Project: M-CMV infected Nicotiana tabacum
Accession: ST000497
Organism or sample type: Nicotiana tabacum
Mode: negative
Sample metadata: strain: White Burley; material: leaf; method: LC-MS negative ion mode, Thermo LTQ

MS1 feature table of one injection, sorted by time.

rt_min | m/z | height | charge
0.64 | 436.1 | 4.8e3 | -
0.64 | 699.1 | 4.6e3 | -
0.64 | 713.6 | 4.5e3 | -
0.64 | 498.8 | 4.4e3 | -
0.64 | 586.0 | 4.4e3 | -
0.64 | 631.0 | 4.4e3 | -
0.64 | 806.5 | 4.4e3 | -
0.64 | 476.8 | 4.4e3 | -
0.64 | 843.7 | 4.3e3 | -
0.64 | 574.0 | 4.1e3 | -
0.64 | 651.8 | 4.1e3 | -
0.64 | 580.9 | 3.9e3 | -
0.64 | 852.5 | 3.9e3 | -
0.64 | 753.7 | 3.9e3 | 1
0.64 | 742.6 | 3.8e3 | -
0.64 | 422.0 | 3.7e3 | -
0.64 | 666.0 | 3.7e3 | -
0.64 | 824.5 | 3.7e3 | -
0.64 | 975.0 | 3.6e3 | -
0.64 | 670.9 | 3.4e3 | -
0.64 | 698.1 | 3.4e3 | -
0.64 | 818.7 | 3.3e3 | -
0.64 | 840.8 | 3.2e3 | -
0.64 | 892.8 | 3.2e3 | -
0.64 | 623.9 | 3.0e3 | -
0.64 | 923.2 | 2.8e3 | 1
0.64 | 682.7 | 2.8e3 | -
0.64 | 823.5 | 2.8e3 | -
0.64 | 789.5 | 2.6e3 | -
0.64 | 954.7 | 2.6e3 | -
0.64 | 947.6 | 2.4e3 | -
0.64 | 819.2 | 2.4e3 | -
0.64 | 716.8 | 2.3e3 | -
0.65 | 461.9 | 5.9e3 | -
0.65 | 770.8 | 5.8e3 | -
0.65 | 772.5 | 5.4e3 | -
0.65 | 807.7 | 5.2e3 | -
0.65 | 702.7 | 5.1e3 | -
0.65 | 320.0 | 5.1e3 | -
0.65 | 802.9 | 5.0e3 | -
0.65 | 499.7 | 4.8e3 | -
0.65 | 723.6 | 4.7e3 | -
0.65 | 130.0 | 4.6e3 | -
0.65 | 945.7 | 4.4e3 | -
0.65 | 712.0 | 4.3e3 | -
0.65 | 650.7 | 4.2e3 | -
0.65 | 749.8 | 4.2e3 | -
0.65 | 862.1 | 4.2e3 | -
0.65 | 708.8 | 4.2e3 | -
0.65 | 901.1 | 4.1e3 | 1
0.65 | 550.7 | 4.1e3 | -
0.65 | 825.7 | 4.0e3 | -
0.65 | 846.6 | 4.0e3 | -
0.65 | 815.5 | 4.0e3 | -
0.65 | 864.1 | 3.7e3 | -
0.65 | 687.8 | 3.5e3 | -
0.65 | 738.5 | 3.3e3 | -
0.65 | 441.1 | 3.3e3 | -
0.65 | 889.7 | 3.3e3 | -
0.65 | 746.8 | 3.3e3 | -
0.65 | 520.1 | 3.0e3 | -
0.65 | 831.8 | 2.7e3 | 1
0.65 | 939.7 | 2.4e3 | -
0.66 | 298.9 | 6.0e3 | -
0.66 | 860.3 | 5.6e3 | 1
0.66 | 844.8 | 4.8e3 | 1
0.66 | 713.0 | 4.8e3 | -
0.66 | 853.6 | 4.8e3 | -
0.66 | 548.9 | 4.7e3 | -
0.66 | 852.9 | 4.6e3 | -
0.66 | 688.9 | 4.5e3 | -
0.66 | 841.6 | 4.4e3 | -
0.66 | 599.5 | 4.3e3 | -
0.66 | 588.8 | 4.3e3 | -
0.66 | 857.8 | 4.0e3 | 1
0.66 | 590.0 | 3.9e3 | -
0.66 | 736.7 | 3.8e3 | 1
0.66 | 689.9 | 3.8e3 | -
0.66 | 940.7 | 3.7e3 | 1
0.66 | 850.8 | 3.6e3 | -
0.66 | 891.6 | 3.3e3 | -
0.66 | 587.9 | 3.2e3 | -
0.66 | 684.0 | 3.2e3 | -
0.66 | 980.4 | 3.1e3 | -
0.66 | 938.4 | 2.9e3 | -
0.66 | 965.5 | 2.8e3 | -
0.66 | 925.6 | 2.8e3 | -
0.66 | 523.7 | 2.7e3 | -
0.66 | 792.9 | 2.6e3 | -
0.66 | 849.8 | 2.5e3 | -
0.67 | 612.1 | 6.0e3 | -
0.67 | 486.8 | 5.8e3 | -
0.67 | 450.8 | 4.7e3 | -
0.67 | 533.1 | 4.6e3 | -
0.67 | 817.6 | 4.6e3 | -
0.67 | 610.9 | 4.4e3 | -
0.67 | 735.2 | 4.2e3 | -
0.67 | 791.6 | 4.1e3 | -
0.67 | 485.8 | 4.0e3 | -
0.67 | 856.4 | 3.8e3 | -
0.67 | 929.1 | 3.8e3 | 1
0.67 | 798.9 | 3.6e3 | -
0.67 | 934.6 | 3.5e3 | -
0.67 | 961.8 | 3.3e3 | -
0.67 | 649.5 | 3.3e3 | -
0.67 | 836.9 | 3.2e3 | -
0.67 | 931.3 | 2.5e3 | -
0.67 | 822.6 | 2.4e3 | -
0.67 | 816.1 | 5.6e3 | -
0.67 | 736.0 | 5.2e3 | -
0.67 | 986.4 | 5.0e3 | -
0.67 | 449.9 | 4.5e3 | -
0.67 | 308.0 | 4.5e3 | -
0.67 | 385.1 | 4.2e3 | -
0.67 | 378.2 | 4.1e3 | -
0.67 | 472.1 | 4.0e3 | -
0.67 | 875.3 | 3.7e3 | -
0.67 | 953.9 | 3.6e3 | -
0.67 | 856.9 | 3.6e3 | -
0.67 | 619.1 | 3.4e3 | -
0.67 | 408.3 | 3.3e3 | -
0.67 | 673.0 | 3.1e3 | -
0.67 | 837.8 | 2.9e3 | -
0.67 | 627.1 | 2.9e3 | -
0.67 | 949.7 | 2.6e3 | -
0.67 | 676.0 | 2.6e3 | -
0.67 | 659.0 | 2.5e3 | -
0.67 | 895.8 | 2.4e3 | -
0.67 | 764.3 | 2.4e3 | -
0.68 | 247.2 | 5.0e3 | -
0.68 | 435.0 | 4.9e3 | -
0.68 | 613.0 | 4.4e3 | 1
0.68 | 363.0 | 4.0e3 | -
0.68 | 348.0 | 3.9e3 | -
0.68 | 597.0 | 3.8e3 | -
0.68 | 358.3 | 3.6e3 | -
0.68 | 602.3 | 3.1e3 | -
0.68 | 628.0 | 2.8e3 | -
0.68 | 919.9 | 2.7e3 | -
0.68 | 685.5 | 2.1e3 | -
0.68 | 313.1 | 2.1e3 | -
0.69 | 333.0 | 5.0e3 | -
0.69 | 427.1 | 4.6e3 | -
0.69 | 113.1 | 3.9e3 | -
0.69 | 428.0 | 3.7e3 | -
0.69 | 402.2 | 3.5e3 | -
0.69 | 394.1 | 3.4e3 | -
0.69 | 307.1 | 3.3e3 | -
0.69 | 528.1 | 3.2e3 | -
0.69 | 521.1 | 3.2e3 | -
0.69 | 576.2 | 3.2e3 | -
0.69 | 575.2 | 2.9e3 | -
0.69 | 568.2 | 2.8e3 | -
0.69 | 606.2 | 2.8e3 | -
0.69 | 464.0 | 2.7e3 | -
0.69 | 329.1 | 2.5e3 | -
0.69 | 350.1 | 2.2e3 | -
0.69 | 281.1 | 6.1e3 | -
0.69 | 116.2 | 4.9e3 | -
0.69 | 350.9 | 4.1e3 | -
0.69 | 326.1 | 3.8e3 | -
0.69 | 218.2 | 3.7e3 | -
0.69 | 311.1 | 3.7e3 | -
0.69 | 514.0 | 3.5e3 | -
0.69 | 304.1 | 3.5e3 | -
0.69 | 390.0 | 3.4e3 | -
0.69 | 345.2 | 2.8e3 | -
0.69 | 352.0 | 2.7e3 | -
0.69 | 639.0 | 2.3e3 | -
0.69 | 679.8 | 2.3e3 | -
0.70 | 382.0 | 4.5e3 | -
0.70 | 506.9 | 3.8e3 | -
0.70 | 228.1 | 3.2e3 | -
0.70 | 492.1 | 2.7e3 | -
0.70 | 496.9 | 2.2e3 | -
0.70 | 529.0 | 2.2e3 | -
0.70 | 675.2 | 2.0e3 | -
0.70 | 524.1 | 1.7e3 | -
0.70 | 484.1 | 1.6e3 | -
0.70 | 658.6 | 1.6e3 | -
0.71 | 318.7 | 3.8e3 | -
0.71 | 503.1 | 2.6e3 | -
0.71 | 577.3 | 2.3e3 | -
0.71 | 668.1 | 1.9e3 | -
0.71 | 526.9 | 1.8e3 | -
0.71 | 444.1 | 1.7e3 | -
0.71 | 581.1 | 1.5e3 | -
0.72 | 337.2 | 5.2e3 | -
0.72 | 90.2 | 4.6e3 | -
0.72 | 205.0 | 3.3e3 | -
0.72 | 420.1 | 3.0e3 | -
0.72 | 543.1 | 2.9e3 | -
0.72 | 535.1 | 2.7e3 | -
0.72 | 463.7 | 2.5e3 | -
0.72 | 603.1 | 2.2e3 | -
0.72 | 525.0 | 2.1e3 | -
0.72 | 545.9 | 2.1e3 | -
0.72 | 273.0 | 2.1e3 | -
0.72 | 460.4 | 1.7e3 | -
0.72 | 517.1 | 1.6e3 | -
